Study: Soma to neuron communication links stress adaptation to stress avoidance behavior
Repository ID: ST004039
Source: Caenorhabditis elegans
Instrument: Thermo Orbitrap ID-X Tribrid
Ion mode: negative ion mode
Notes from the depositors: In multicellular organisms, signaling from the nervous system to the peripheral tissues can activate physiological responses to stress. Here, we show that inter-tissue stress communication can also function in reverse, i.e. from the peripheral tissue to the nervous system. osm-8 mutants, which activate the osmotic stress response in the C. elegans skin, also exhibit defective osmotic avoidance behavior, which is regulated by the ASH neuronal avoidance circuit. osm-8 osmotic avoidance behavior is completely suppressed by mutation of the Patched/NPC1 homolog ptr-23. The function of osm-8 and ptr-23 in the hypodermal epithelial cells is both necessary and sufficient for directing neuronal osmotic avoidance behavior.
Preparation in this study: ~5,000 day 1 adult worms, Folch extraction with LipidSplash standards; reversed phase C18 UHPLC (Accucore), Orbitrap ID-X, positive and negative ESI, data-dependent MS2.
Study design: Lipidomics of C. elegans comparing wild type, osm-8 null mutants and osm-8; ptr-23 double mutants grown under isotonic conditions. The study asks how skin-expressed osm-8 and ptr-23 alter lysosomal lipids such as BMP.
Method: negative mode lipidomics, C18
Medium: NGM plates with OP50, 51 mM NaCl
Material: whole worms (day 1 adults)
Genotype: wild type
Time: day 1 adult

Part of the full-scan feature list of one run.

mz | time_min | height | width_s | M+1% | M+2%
513.3064 | 13.97 | 5.0e4 | 21 | - | -
499.3273 | 13.97 | 4.9e4 | 107 | - | -
455.3009 | 13.97 | 4.9e4 | 29 | - | -
549.2545 | 13.97 | 4.6e4 | 9 | - | -
803.6270 | 14.00 | 1.9e5 | 9 | 58 | -
459.2597 | 14.00 | 1.5e5 | 579 | - | -
790.4047 | 14.00 | 1.3e5 | 12 | 72 | -
914.6091 | 14.00 | 9.0e4 | 17 | - | -
915.6119 | 14.00 | 8.5e4 | 14 | - | -
416.2367 | 14.00 | 6.2e4 | 91 | - | -
781.5544 | 14.00 | 6.1e4 | 11 | - | -
457.3168 | 14.00 | 6.0e4 | 104 | - | -
818.5905 | 14.00 | 4.6e4 | 9 | - | -
762.5434 | 14.02 | 8.9e4 | 15 | - | -
483.3687 | 14.02 | 4.4e4 | 44 | - | -
517.2285 | 14.02 | 4.4e4 | 27 | - | -
543.3172 | 14.05 | 4.9e4 | 46 | - | -
258.1062 | 14.05 | 4.7e4 | 41 | - | -
796.5856 | 14.07 | 1.0e5 | 8 | - | -
812.5800 | 14.07 | 8.6e4 | 14 | 65 | -
830.5912 | 14.07 | 8.5e4 | 9 | - | -
289.9925 | 14.10 | 5.5e4 | 120 | - | -
439.3789 | 14.10 | 5.2e4 | 21 | - | -
926.6091 | 14.12 | 2.8e5 | 9 | 55 | -
787.5959 | 14.12 | 8.1e4 | 8 | - | -
847.5804 | 14.12 | 6.1e4 | 8 | - | -
736.5280 | 14.15 | 2.9e5 | 11 | 51 | -
615.5201 | 14.15 | 1.8e5 | 8 | 44 | -
712.5278 | 14.15 | 7.0e4 | 12 | - | -
792.5536 | 14.15 | 6.0e4 | 8 | - | -
738.5445 | 14.17 | 1.4e5 | 9 | 51 | -
704.5230 | 14.17 | 1.4e5 | 8 | 43 | -
808.5849 | 14.17 | 1.1e5 | 8 | 73 | -
764.5592 | 14.17 | 9.2e4 | 8 | - | -
776.5585 | 14.17 | 5.7e4 | 6 | - | -
848.5409 | 14.20 | 1.0e5 | 6 | - | -
832.5468 | 14.25 | 2.2e5 | 8 | 39 | -
597.4916 | 14.25 | 9.8e4 | 6 | - | -
915.6404 | 14.28 | 2.2e5 | 9 | 75 | -
828.5752 | 14.28 | 9.2e4 | 12 | - | -
621.4730 | 14.28 | 6.3e4 | 6 | - | -
816.6195 | 14.30 | 2.2e5 | 9 | 45 | -
697.5616 | 14.30 | 1.2e5 | 6 | - | -
836.6129 | 14.30 | 5.3e4 | 9 | - | -
257.2120 | 14.30 | 5.2e4 | 87 | - | -
800.5801 | 14.33 | 3.9e5 | 9 | 48 | -
374.1898 | 14.33 | 1.1e5 | 174 | - | -
806.5910 | 14.33 | 9.7e4 | 8 | - | -
688.5724 | 14.33 | 9.5e4 | 6 | - | -
850.5568 | 14.33 | 8.8e4 | 11 | - | -
789.5639 | 14.33 | 7.0e4 | 6 | - | -
436.2268 | 14.33 | 4.6e4 | 21 | - | -
798.5262 | 14.35 | 1.1e5 | 8 | - | -
682.5616 | 14.35 | 7.7e4 | 6 | - | -
314.0098 | 14.35 | 6.8e4 | 87 | - | -
447.1868 | 14.35 | 6.5e4 | 30 | - | -
274.1012 | 14.35 | 5.5e4 | 75 | - | -
327.1083 | 14.35 | 4.4e4 | 9 | - | -
685.5621 | 14.38 | 3.1e5 | 9 | 46 | -
774.5646 | 14.38 | 2.5e5 | 9 | 35 | -
675.5330 | 14.38 | 2.1e5 | 9 | 60 | 36
761.5931 | 14.38 | 1.5e5 | 9 | 59 | -
469.3167 | 14.38 | 5.1e4 | 11 | - | -
894.6215 | 14.40 | 3.2e5 | 9 | 63 | -
661.5044 | 14.40 | 2.2e5 | 14 | - | -
940.6244 | 14.40 | 1.1e5 | 11 | 56 | -
337.2360 | 14.40 | 6.2e4 | 41 | - | -
383.3162 | 14.40 | 4.8e4 | 23 | - | -
714.5432 | 14.40 | 4.8e4 | 8 | - | -
896.6373 | 14.43 | 2.9e5 | 9 | 55 | -
764.5591 | 14.43 | 2.3e5 | 8 | - | -
854.6270 | 14.43 | 1.4e5 | 8 | - | -
493.4622 | 14.43 | 1.2e5 | 12 | - | -
914.6087 | 14.43 | 6.7e4 | 9 | - | -
257.2396 | 14.43 | 6.2e4 | 76 | - | -
411.2021 | 14.43 | 5.7e4 | 24 | - | -
313.0783 | 14.45 | 2.4e5 | 9 | - | -
702.4947 | 14.45 | 1.9e5 | 9 | 46 | -
686.5116 | 14.45 | 1.9e5 | 9 | - | -
642.5675 | 14.45 | 1.7e5 | 8 | - | -
345.1915 | 14.45 | 1.4e5 | 667 | - | -
685.5043 | 14.45 | 1.3e5 | 9 | - | -
675.4754 | 14.45 | 1.1e5 | 6 | - | -
297.0469 | 14.45 | 9.9e4 | 6 | - | -
806.5313 | 14.45 | 9.9e4 | 6 | - | -
365.2670 | 14.45 | 9.1e4 | 34 | - | -
761.5352 | 14.45 | 8.8e4 | 8 | - | -
682.5047 | 14.45 | 7.7e4 | 8 | - | -
561.3275 | 14.45 | 4.8e4 | 18 | - | -
270.2154 | 14.45 | 4.7e4 | 20 | - | -
738.5436 | 14.48 | 3.4e5 | 11 | 46 | -
798.5645 | 14.48 | 1.2e5 | 8 | - | -
469.3531 | 14.48 | 5.8e4 | 201 | - | -
573.2914 | 14.48 | 5.6e4 | 23 | - | -
281.1757 | 14.48 | 5.3e4 | 187 | - | -
908.6372 | 14.50 | 7.6e4 | 6 | - | -
529.3015 | 14.50 | 6.1e4 | 72 | - | -
861.6310 | 14.50 | 5.5e4 | 18 | - | -
605.3175 | 14.50 | 4.6e4 | 34 | - | -
754.5382 | 14.53 | 2.5e5 | 9 | 56 | -
